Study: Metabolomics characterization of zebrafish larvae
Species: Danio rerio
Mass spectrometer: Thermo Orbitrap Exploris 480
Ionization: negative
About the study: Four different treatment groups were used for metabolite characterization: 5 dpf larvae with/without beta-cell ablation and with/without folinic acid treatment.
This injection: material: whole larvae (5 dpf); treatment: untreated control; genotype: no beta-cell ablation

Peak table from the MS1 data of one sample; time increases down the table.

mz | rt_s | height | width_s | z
514.284 | 173 | 5.4e5 | 4 | 1
160.025 | 173 | 2.5e5 | 3 | -
375.142 | 173 | 2.0e5 | 4 | -
177.040 | 173 | 1.9e5 | 4 | -
299.621 | 173 | 1.7e5 | 3 | -
283.636 | 173 | 1.6e5 | 3 | -
162.023 | 173 | 1.3e5 | 10 | -
333.174 | 173 | 1.1e5 | 3 | -
239.093 | 173 | 6.8e4 | 5 | -
643.289 | 174 | 7.3e5 | 3 | 1
561.331 | 174 | 7.1e5 | 4 | 1
301.159 | 174 | 6.9e5 | 4 | 1
537.331 | 174 | 6.0e5 | 4 | 1
524.300 | 174 | 5.4e5 | 3 | 1
568.267 | 174 | 5.0e5 | 5 | 1
607.349 | 174 | 5.0e5 | 4 | 1
586.314 | 174 | 4.4e5 | 4 | 1
595.289 | 174 | 4.3e5 | 3 | 1
493.244 | 174 | 4.2e5 | 5 | 1
489.180 | 174 | 4.2e5 | 4 | 1
599.320 | 174 | 4.2e5 | 4 | -
597.304 | 174 | 4.1e5 | 3 | 1
600.329 | 174 | 3.7e5 | 4 | -
356.098 | 174 | 3.5e5 | 4 | -
571.289 | 174 | 3.4e5 | 3 | 1
475.164 | 174 | 2.9e5 | 4 | -
459.098 | 174 | 2.7e5 | 4 | -
632.347 | 174 | 2.7e5 | 3 | 1
563.347 | 174 | 2.6e5 | 4 | -
540.331 | 174 | 2.6e5 | 5 | 1
261.134 | 174 | 2.5e5 | 5 | -
446.139 | 174 | 2.4e5 | 5 | -
276.629 | 174 | 2.3e5 | 3 | -
206.046 | 174 | 2.0e5 | 3 | -
578.346 | 174 | 2.0e5 | 3 | -
522.284 | 174 | 1.9e5 | 4 | -
535.316 | 174 | 1.9e5 | 4 | -
554.346 | 174 | 1.8e5 | 4 | -
215.050 | 174 | 1.8e5 | 5 | -
459.141 | 174 | 1.6e5 | 3 | -
487.082 | 174 | 1.3e5 | 3 | -
509.300 | 174 | 1.3e5 | 3 | -
566.346 | 174 | 1.3e5 | 4 | -
390.171 | 174 | 1.3e5 | 3 | -
602.302 | 174 | 1.2e5 | 5 | -
327.233 | 174 | 1.2e5 | 4 | -
452.278 | 174 | 1.1e5 | 3 | -
432.678 | 174 | 1.0e5 | 3 | -
345.165 | 174 | 1.0e5 | 3 | -
180.034 | 174 | 1.0e5 | 6 | -
465.321 | 174 | 9.7e4 | 3 | -
543.244 | 174 | 9.7e4 | 4 | -
559.315 | 174 | 9.1e4 | 3 | -
306.056 | 174 | 9.1e4 | 3 | -
476.279 | 174 | 8.9e4 | 3 | -
606.335 | 174 | 8.9e4 | 7 | -
443.092 | 174 | 8.7e4 | 3 | -
741.902 | 174 | 8.1e4 | 3 | -
538.314 | 174 | 7.7e4 | 3 | -
304.123 | 174 | 7.3e4 | 9 | -
594.342 | 174 | 7.2e4 | 3 | -
279.233 | 174 | 6.6e4 | 5 | -
287.143 | 174 | 5.7e5 | 5 | 1
564.329 | 174 | 3.9e5 | 4 | 1
352.154 | 174 | 3.4e5 | 4 | 2
611.379 | 174 | 2.5e5 | 9 | 1
591.317 | 174 | 2.3e5 | 3 | -
745.383 | 174 | 1.7e5 | 3 | 1
480.239 | 174 | 1.2e5 | 7 | -
230.071 | 174 | 8.4e4 | 8 | -
407.218 | 174 | 7.8e4 | 3 | -
580.361 | 174 | 7.2e4 | 4 | -
95.025 | 175 | 3.2e5 | 84 | -
467.231 | 175 | 1.1e5 | 5 | -
720.898 | 176 | 1.1e5 | 5 | 2
77.015 | 176 | 8.4e4 | 10 | -
386.146 | 176 | 4.0e5 | 7 | 1
134.061 | 176 | 3.7e5 | 12 | -
362.101 | 176 | 3.3e5 | 10 | 1
87.045 | 176 | 2.8e5 | 15 | -
605.333 | 176 | 1.8e5 | 8 | -
481.246 | 176 | 1.6e5 | 7 | -
127.001 | 176 | 1.5e5 | 35 | -
158.082 | 176 | 1.0e5 | 22 | -
505.183 | 176 | 9.5e4 | 5 | -
278.090 | 177 | 3.3e5 | 19 | 1
343.206 | 177 | 1.7e5 | 4 | -
119.035 | 177 | 1.6e5 | 48 | -
357.110 | 177 | 1.6e5 | 7 | -
214.028 | 177 | 1.3e5 | 11 | -
321.046 | 177 | 1.0e5 | 11 | -
184.036 | 177 | 9.1e4 | 10 | -
179.048 | 177 | 6.6e4 | 10 | -
170.021 | 178 | 5.1e5 | 20 | -
95.025 | 178 | 3.2e5 | 13 | -
246.038 | 178 | 1.7e5 | 18 | -
96.970 | 178 | 1.3e5 | 16 | -
144.923 | 178 | 9.0e4 | 31 | -
91.004 | 178 | 8.2e4 | 16 | -
236.010 | 178 | 6.8e4 | 6 | -
87.009 | 178 | 3.2e5 | 5 | -
109.986 | 178 | 1.5e5 | 34 | -
200.129 | 178 | 1.2e5 | 14 | -
848.543 | 178 | 1.1e5 | 22 | -
203.092 | 178 | 6.7e4 | 10 | -
270.008 | 178 | 6.7e4 | 12 | -
172.098 | 179 | 1.7e5 | 18 | -
248.096 | 180 | 8.1e4 | 19 | -
164.895 | 180 | 6.4e4 | 32 | -
85.004 | 180 | 6.6e5 | 8 | -
744.519 | 180 | 3.4e5 | 22 | 1
124.002 | 180 | 1.5e5 | 38 | -
786.529 | 180 | 1.2e5 | 20 | 1
849.548 | 180 | 7.1e4 | 22 | -
266.016 | 181 | 2.2e5 | 35 | -
181.122 | 181 | 1.1e5 | 12 | -
275.104 | 181 | 7.2e4 | 12 | -
117.056 | 182 | 4.7e5 | 6 | -
100.934 | 182 | 1.4e5 | 35 | -
117.929 | 182 | 1.3e5 | 36 | -
284.934 | 183 | 1.1e5 | 30 | -
202.091 | 183 | 6.4e4 | 4 | -
201.088 | 183 | 6.9e4 | 19 | -
85.030 | 184 | 5.3e5 | 8 | -
273.128 | 184 | 3.3e5 | 20 | 1
99.009 | 184 | 2.4e5 | 7 | -
224.060 | 184 | 2.3e5 | 23 | -
165.041 | 184 | 8.2e4 | 17 | -
861.549 | 185 | 3.8e5 | 18 | 1
277.156 | 185 | 3.3e5 | 6 | 1
250.954 | 185 | 8.8e4 | 18 | -
85.030 | 186 | 5.2e5 | 5 | -
94.981 | 186 | 2.7e5 | 3 | -
286.003 | 186 | 1.2e5 | 20 | -
888.566 | 186 | 1.2e5 | 23 | -
371.044 | 186 | 8.0e4 | 29 | -
339.088 | 187 | 6.6e4 | 29 | -
389.055 | 188 | 2.6e5 | 35 | -
308.062 | 189 | 1.4e5 | 26 | -
229.029 | 189 | 1.3e5 | 18 | -
172.958 | 189 | 1.1e5 | 26 | -
302.945 | 189 | 9.2e4 | 26 | -
85.004 | 189 | 6.5e5 | 6 | -
88.004 | 189 | 3.8e5 | 13 | -
126.965 | 190 | 4.9e5 | 248 | -
95.025 | 190 | 2.7e5 | 42 | -
313.079 | 190 | 1.7e5 | 15 | 1
248.005 | 190 | 1.2e5 | 31 | -
179.038 | 190 | 1.1e5 | 41 | -
240.871 | 190 | 7.6e4 | 32 | -
87.009 | 191 | 4.9e5 | 21 | -
274.039 | 191 | 8.5e4 | 19 | -
305.051 | 191 | 6.9e4 | 25 | -
124.973 | 192 | 1.2e5 | 15 | -
119.017 | 192 | 6.8e4 | 35 | -
151.040 | 193 | 1.7e5 | 26 | -
164.035 | 193 | 1.4e5 | 27 | -
280.086 | 193 | 1.3e5 | 16 | -
165.023 | 193 | 1.2e5 | 35 | -
348.076 | 193 | 1.2e5 | 21 | -
371.026 | 193 | 8.3e4 | 32 | -
375.023 | 193 | 7.8e4 | 20 | -
227.202 | 193 | 7.1e4 | 15 | -
188.050 | 193 | 6.6e4 | 14 | -
194.906 | 193 | 1.5e5 | 25 | -
284.992 | 195 | 1.1e5 | 14 | -
160.935 | 195 | 1.0e5 | 33 | -
96.977 | 195 | 6.7e4 | 16 | -
85.004 | 196 | 6.3e5 | 7 | -
280.997 | 196 | 3.3e5 | 17 | -
99.009 | 196 | 2.8e5 | 12 | -
137.986 | 196 | 7.3e4 | 62 | -
172.993 | 197 | 1.2e5 | 23 | -
315.003 | 198 | 8.2e4 | 16 | -
85.030 | 199 | 5.6e5 | 10 | -
331.035 | 199 | 3.7e5 | 18 | -
863.564 | 199 | 2.4e5 | 32 | -
313.024 | 199 | 1.7e5 | 17 | -
775.550 | 199 | 1.6e5 | 18 | 1
228.945 | 199 | 1.1e5 | 20 | -
421.081 | 199 | 1.1e5 | 31 | -
321.083 | 199 | 1.0e5 | 28 | -
838.553 | 199 | 8.7e4 | 37 | -
403.070 | 199 | 8.3e4 | 27 | -
173.082 | 200 | 6.9e4 | 33 | -
320.956 | 200 | 1.5e5 | 16 | -
87.009 | 202 | 3.1e5 | 4 | -
105.038 | 202 | 7.6e4 | 29 | -
280.031 | 202 | 2.3e5 | 31 | -
318.940 | 202 | 6.7e4 | 27 | -
352.013 | 203 | 1.2e5 | 27 | -
395.047 | 203 | 7.3e4 | 12 | -
311.296 | 204 | 1.9e5 | 16 | -
298.042 | 204 | 1.3e5 | 33 | -
106.041 | 204 | 2.4e5 | 25 | -
132.047 | 204 | 2.4e5 | 18 | -
335.098 | 204 | 1.1e5 | 20 | -
323.019 | 204 | 8.6e4 | 23 | -
85.030 | 205 | 5.8e5 | 18 | -
99.009 | 205 | 4.4e5 | 10 | -
